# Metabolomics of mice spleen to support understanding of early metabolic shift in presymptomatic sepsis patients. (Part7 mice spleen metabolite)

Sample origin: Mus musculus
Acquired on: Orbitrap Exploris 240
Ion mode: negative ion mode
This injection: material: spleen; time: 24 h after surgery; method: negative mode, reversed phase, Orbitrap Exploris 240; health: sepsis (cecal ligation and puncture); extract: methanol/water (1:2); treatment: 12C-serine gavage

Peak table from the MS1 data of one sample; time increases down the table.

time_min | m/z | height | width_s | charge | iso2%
6.20 | 361.971 | 1.3e5 | 3 | 1 | -
6.20 | 325.005 | 1.3e5 | 3 | - | -
6.20 | 117.056 | 1.2e5 | 3 | - | -
6.20 | 333.107 | 1.2e5 | 3 | - | -
6.20 | 360.981 | 1.1e5 | 3 | - | -
6.20 | 391.981 | 1.1e5 | 3 | - | -
6.20 | 620.135 | 8.3e4 | 3 | - | -
6.20 | 432.153 | 6.9e4 | 3 | - | -
6.20 | 367.045 | 6.7e4 | 3 | - | -
6.20 | 334.026 | 6.2e4 | 3 | - | -
6.20 | 480.964 | 5.9e4 | 3 | - | -
6.20 | 340.146 | 5.5e4 | 2 | - | -
6.20 | 337.034 | 5.4e4 | 3 | - | -
6.20 | 538.235 | 5.3e4 | 3 | - | -
6.20 | 400.013 | 5.2e4 | 3 | - | -
6.20 | 302.172 | 4.5e4 | 5 | - | -
6.20 | 243.033 | 4.3e4 | 3 | - | -
6.20 | 410.042 | 4.3e4 | 3 | - | -
6.20 | 351.078 | 4.2e4 | 3 | - | -
6.20 | 746.421 | 4.1e4 | 3 | - | -
6.21 | 399.188 | 2.0e5 | 3 | - | -
6.21 | 316.151 | 1.7e5 | 3 | - | -
6.21 | 416.165 | 1.5e5 | 3 | - | -
6.21 | 386.154 | 1.3e5 | 3 | - | -
6.21 | 436.197 | 1.1e5 | 2 | - | -
6.21 | 514.214 | 9.3e4 | 3 | - | -
6.21 | 129.056 | 7.8e4 | 4 | - | -
6.21 | 484.197 | 7.4e4 | 3 | - | -
6.21 | 259.130 | 7.3e4 | 3 | - | -
6.21 | 463.216 | 3.8e4 | 3 | - | -
6.22 | 392.183 | 7.9e4 | 3 | - | -
6.22 | 747.369 | 5.0e4 | 3 | - | -
6.24 | 423.202 | 1.4e5 | 3 | - | -
6.24 | 450.221 | 1.0e5 | 2 | - | -
6.24 | 450.150 | 6.7e4 | 4 | - | -
6.25 | 790.390 | 1.8e5 | 3 | 1 | -
6.25 | 331.141 | 6.5e4 | 3 | - | -
6.26 | 261.128 | 2.4e5 | 3 | - | -
6.26 | 444.197 | 1.3e5 | 3 | - | -
6.26 | 322.141 | 9.6e4 | 3 | - | -
6.26 | 366.180 | 9.1e4 | 3 | - | -
6.26 | 406.050 | 7.0e4 | 4 | - | -
6.26 | 396.021 | 4.8e4 | 3 | - | -
6.26 | 341.183 | 4.8e4 | 4 | - | -
6.27 | 805.925 | 1.3e5 | 3 | 2 | -
6.27 | 458.299 | 8.8e4 | 2 | - | -
6.27 | 233.861 | 4.2e4 | 5 | - | -
6.28 | 538.300 | 1.3e5 | 3 | - | -
6.28 | 644.305 | 6.5e4 | 3 | - | -
6.29 | 301.081 | 9.2e4 | 3 | - | -
6.29 | 605.294 | 8.7e4 | 3 | - | -
6.29 | 513.341 | 7.1e4 | 3 | - | -
6.29 | 164.072 | 7.0e4 | 4 | - | -
6.29 | 379.024 | 4.8e4 | 5 | - | -
6.30 | 273.146 | 2.6e5 | 3 | - | -
6.30 | 311.943 | 1.0e5 | 3 | - | -
6.30 | 83.152 | 6.7e4 | 3 | - | -
6.30 | 83.208 | 5.3e4 | 3 | - | -
6.30 | 358.198 | 5.0e4 | 3 | - | -
6.30 | 301.914 | 4.9e4 | 4 | - | -
6.31 | 414.186 | 8.3e4 | 3 | - | -
6.31 | 433.045 | 6.3e4 | 3 | - | -
6.31 | 428.288 | 6.3e4 | 3 | - | -
6.32 | 512.230 | 2.7e5 | 2 | - | -
6.32 | 372.083 | 2.3e5 | 3 | - | -
6.32 | 357.025 | 2.2e5 | 3 | - | -
6.32 | 475.011 | 2.2e5 | 3 | - | -
6.32 | 370.084 | 1.9e5 | 3 | - | -
6.32 | 530.356 | 1.9e5 | 3 | - | -
6.32 | 365.131 | 1.9e5 | 3 | - | -
6.32 | 300.193 | 1.7e5 | 3 | 1 | -
6.32 | 345.125 | 1.7e5 | 3 | - | -
6.32 | 318.044 | 1.6e5 | 3 | - | -
6.32 | 230.153 | 1.6e5 | 3 | - | -
6.32 | 397.068 | 1.6e5 | 3 | - | -
6.32 | 387.056 | 1.5e5 | 3 | - | -
6.32 | 362.054 | 1.4e5 | 3 | - | -
6.32 | 442.066 | 1.4e5 | 3 | - | -
6.32 | 265.133 | 1.4e5 | 3 | - | -
6.32 | 321.049 | 1.4e5 | 3 | - | -
6.32 | 346.198 | 1.4e5 | 3 | - | -
6.32 | 546.212 | 1.2e5 | 3 | - | -
6.32 | 377.027 | 1.2e5 | 3 | - | -
6.32 | 515.238 | 1.2e5 | 3 | - | -
6.32 | 626.224 | 1.1e5 | 3 | - | -
6.32 | 113.989 | 1.1e5 | 16 | - | -
6.32 | 336.170 | 9.7e4 | 3 | - | -
6.32 | 358.015 | 8.9e4 | 3 | 1 | -
6.32 | 274.120 | 8.8e4 | 3 | - | -
6.32 | 465.056 | 7.4e4 | 3 | - | -
6.32 | 378.035 | 7.3e4 | 3 | - | -
6.32 | 314.133 | 7.3e4 | 3 | - | -
6.32 | 333.076 | 7.2e4 | 3 | - | -
6.32 | 382.047 | 6.9e4 | 3 | - | -
6.32 | 391.068 | 5.7e4 | 3 | - | -
6.32 | 342.058 | 5.5e4 | 3 | - | -
6.32 | 542.998 | 4.6e4 | 3 | - | -
6.32 | 203.087 | 4.4e4 | 3 | - | -
6.33 | 432.037 | 7.8e4 | 3 | - | -
6.33 | 389.186 | 6.8e4 | 4 | - | -
